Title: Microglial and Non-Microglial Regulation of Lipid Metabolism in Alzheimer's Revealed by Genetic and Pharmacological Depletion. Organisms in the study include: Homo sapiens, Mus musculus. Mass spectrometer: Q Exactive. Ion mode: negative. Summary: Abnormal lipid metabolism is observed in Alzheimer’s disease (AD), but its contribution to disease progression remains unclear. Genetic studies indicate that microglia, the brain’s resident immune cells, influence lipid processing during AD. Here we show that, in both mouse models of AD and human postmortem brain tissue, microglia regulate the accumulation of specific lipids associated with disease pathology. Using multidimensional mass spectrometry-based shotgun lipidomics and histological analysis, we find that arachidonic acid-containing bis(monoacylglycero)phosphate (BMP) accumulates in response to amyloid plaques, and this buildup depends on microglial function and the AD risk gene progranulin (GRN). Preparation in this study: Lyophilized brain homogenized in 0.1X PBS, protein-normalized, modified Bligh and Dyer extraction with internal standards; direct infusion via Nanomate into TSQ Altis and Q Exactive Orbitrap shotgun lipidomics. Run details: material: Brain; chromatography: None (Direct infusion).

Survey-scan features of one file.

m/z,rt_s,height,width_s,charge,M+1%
684.471,113,2.7e4,9,-,-
689.482,114,4.6e4,41,-,-
570.962,114,4.0e4,13,-,-
818.605,114,3.1e4,5,-,-
734.952,114,5.6e4,9,-,-
602.968,114,5.3e4,11,-,-
858.923,114,5.2e4,18,-,-
552.972,114,5.1e4,9,-,-
702.961,114,4.8e4,23,-,-
884.941,114,4.3e4,5,-,-
636.953,114,4.2e4,23,-,-
826.935,114,3.7e4,8,-,-
784.948,114,3.6e4,7,-,-
620.958,114,3.2e4,10,-,-
866.515,114,3.1e4,10,-,-
793.554,115,5.8e4,12,-,-
545.318,115,4.6e4,23,-,-
818.950,115,4.2e4,28,-,-
886.937,115,4.1e4,13,-,-
520.965,115,4.1e4,9,-,-
910.934,115,3.8e4,12,-,-
676.944,115,3.7e4,4,-,-
670.956,115,3.6e4,5,-,-
506.322,115,3.5e4,13,-,-
752.555,115,5.4e4,8,1,70
552.955,115,4.4e4,23,-,-
836.922,115,3.9e4,16,-,-
567.443,115,3.7e4,22,-,-
858.549,115,3.6e4,14,-,-
802.938,115,3.4e4,14,-,-
925.920,116,5.7e4,11,-,-
531.302,116,4.0e4,27,-,-
818.932,116,3.9e4,9,-,-
746.407,116,3.5e4,23,-,-
908.919,116,5.8e4,5,-,-
975.917,116,4.2e4,5,-,-
784.440,116,3.7e4,9,-,-
916.506,116,3.0e4,5,-,-
781.512,117,5.5e4,15,-,-
738.942,117,5.2e4,28,-,-
932.491,117,3.8e4,6,-,-
809.562,117,3.6e4,19,-,-
807.675,117,3.6e4,12,-,-
700.965,117,3.4e4,5,-,-
770.424,117,3.4e4,4,-,-
836.940,117,3.4e4,11,-,-
851.522,117,4.3e4,3,-,-
881.616,117,4.1e4,5,-,-
760.484,117,4.0e4,17,-,-
879.496,117,3.0e4,3,-,-
632.507,118,2.9e4,3,-,-
659.516,118,4.1e4,20,-,-
575.944,119,4.1e4,4,-,-
680.507,119,3.4e4,7,-,-
807.569,119,3.1e4,11,-,-
720.952,119,4.7e4,7,-,-
874.603,120,3.3e4,8,-,-
902.930,120,2.4e4,7,-,-
746.557,121,5.3e4,9,-,-
925.920,121,4.9e4,5,-,-
776.495,121,4.4e4,6,-,-
536.960,121,4.4e4,18,-,-
754.511,121,3.7e4,8,-,-
874.649,121,3.5e4,6,-,-
868.539,121,3.5e4,6,-,-
860.937,121,3.4e4,7,-,-
864.613,121,3.0e4,8,-,-
768.513,121,5.7e4,3,-,-
509.373,121,3.9e4,9,-,-
814.514,121,3.2e4,7,-,-
565.366,121,3.0e4,4,-,-
818.933,121,3.0e4,6,-,-
676.944,121,2.8e4,4,-,-
810.595,121,2.6e4,4,-,-
820.537,122,2.6e4,4,-,-
851.570,122,2.2e4,6,-,-
932.492,123,3.0e4,5,-,-
780.581,123,2.7e4,7,-,-
814.718,123,3.1e4,4,-,-
795.592,124,3.2e4,11,-,-
655.504,124,2.8e4,6,-,-
784.948,125,3.9e4,7,-,-
794.504,125,3.4e4,4,-,-
770.565,125,3.3e4,5,-,-
873.593,125,2.9e4,6,-,-
768.455,125,2.3e4,4,-,-
866.515,125,3.3e4,7,-,-
953.835,125,2.9e4,9,-,-
851.522,125,2.8e4,4,-,-
873.637,125,2.4e4,6,-,-
818.605,125,2.1e4,6,-,-
718.535,126,3.1e4,4,-,-
888.501,126,2.7e4,5,-,-
938.928,126,2.7e4,5,-,-
819.609,126,2.1e4,5,-,-
746.555,126,4.7e4,6,-,-
741.499,126,3.2e4,6,-,-
783.568,126,3.2e4,4,-,-
886.937,126,3.1e4,5,-,-
843.590,126,3.0e4,14,-,-
878.635,126,3.0e4,7,-,-
890.680,126,2.8e4,11,-,-
889.668,126,2.7e4,5,-,-
835.573,126,2.1e4,3,-,-
684.471,127,2.9e4,4,-,-
866.500,127,2.9e4,5,-,-
925.921,128,2.4e4,3,-,-
810.941,128,2.1e4,4,-,-
790.954,129,1.9e4,2,-,-
975.917,129,3.5e4,6,-,-
684.954,129,2.0e4,4,-,-
802.937,130,2.2e4,4,-,-
971.921,130,3.1e4,10,-,-
718.535,131,3.4e4,3,-,-
745.414,131,2.3e4,4,-,-
776.477,131,2.1e4,4,-,-
886.937,132,3.6e4,5,-,-
730.562,134,5.7e4,10,-,-
527.443,134,5.7e4,9,-,-
845.542,134,5.6e4,6,-,-
783.529,134,5.4e4,6,-,-
908.919,134,5.3e4,9,-,-
818.578,134,5.1e4,6,-,-
552.972,134,4.7e4,7,-,-
794.504,134,4.7e4,2,-,-
898.504,134,4.6e4,9,-,-
604.513,134,4.5e4,5,-,-
876.524,134,4.3e4,26,-,-
760.483,134,4.1e4,6,-,-
720.952,134,4.0e4,6,-,-
889.668,134,4.0e4,7,-,-
639.509,134,4.0e4,5,-,-
783.567,134,4.0e4,6,-,-
808.927,134,3.9e4,12,-,-
579.445,134,3.6e4,22,-,-
819.609,134,3.2e4,3,-,-
670.939,134,5.6e4,10,-,-
652.948,134,5.4e4,7,-,-
858.923,134,5.0e4,5,-,-
830.624,134,4.8e4,14,-,-
754.549,134,4.8e4,8,-,-
577.260,134,4.6e4,12,-,-
575.944,134,4.6e4,4,-,-
874.649,134,4.5e4,5,-,-
821.932,134,4.2e4,6,-,-
570.962,134,4.1e4,4,-,-
860.937,134,4.1e4,6,-,-
810.595,134,4.0e4,6,-,-
736.947,134,3.9e4,8,-,-
531.302,134,3.7e4,15,-,-
558.952,134,3.5e4,6,-,-
626.524,134,3.5e4,10,-,-
629.373,134,3.5e4,4,-,-
910.934,134,3.4e4,5,-,-
726.436,134,3.4e4,3,2,120
741.500,134,3.4e4,20,-,-
685.587,134,3.3e4,17,-,-
884.940,134,3.2e4,14,-,-
877.668,134,3.1e4,19,-,-
802.955,134,3.1e4,23,-,-
976.924,135,5.9e4,5,-,-
686.950,135,5.4e4,7,-,-
641.525,135,4.8e4,6,-,-
818.950,135,4.7e4,12,-,-
520.965,135,4.5e4,3,-,-
621.353,135,4.1e4,19,-,-
861.545,135,4.0e4,10,-,-
807.569,135,3.9e4,14,-,-
660.445,135,3.8e4,5,-,-
659.516,135,3.7e4,10,-,-
866.514,135,3.7e4,14,-,-
886.503,135,3.6e4,8,-,-
916.506,135,3.4e4,18,-,-
568.264,135,3.2e4,8,-,-
537.265,136,5.7e4,10,-,-
834.945,136,5.7e4,7,-,-
536.960,136,5.4e4,4,-,-
759.936,136,5.1e4,4,-,-
838.536,136,4.8e4,9,-,-
806.498,136,4.8e4,23,-,-
781.556,136,4.7e4,17,-,-
819.570,136,4.3e4,6,-,-
818.933,136,4.2e4,7,-,-
876.931,136,4.2e4,7,-,-
560.451,136,3.9e4,8,-,-
809.562,136,3.9e4,10,-,-
836.940,136,3.8e4,16,-,-
971.921,136,3.8e4,5,-,-
738.537,136,3.7e4,7,-,-
684.954,136,3.6e4,3,-,-
628.379,136,3.2e4,10,-,-
726.453,136,5.5e4,8,-,-
770.424,136,3.8e4,5,-,-
843.590,137,5.4e4,5,-,-
754.512,137,4.9e4,13,-,-
591.400,137,4.5e4,8,-,-
670.955,137,4.0e4,8,-,-
567.443,137,3.9e4,4,-,-
506.322,137,3.7e4,3,-,-
822.630,137,3.3e4,3,-,-
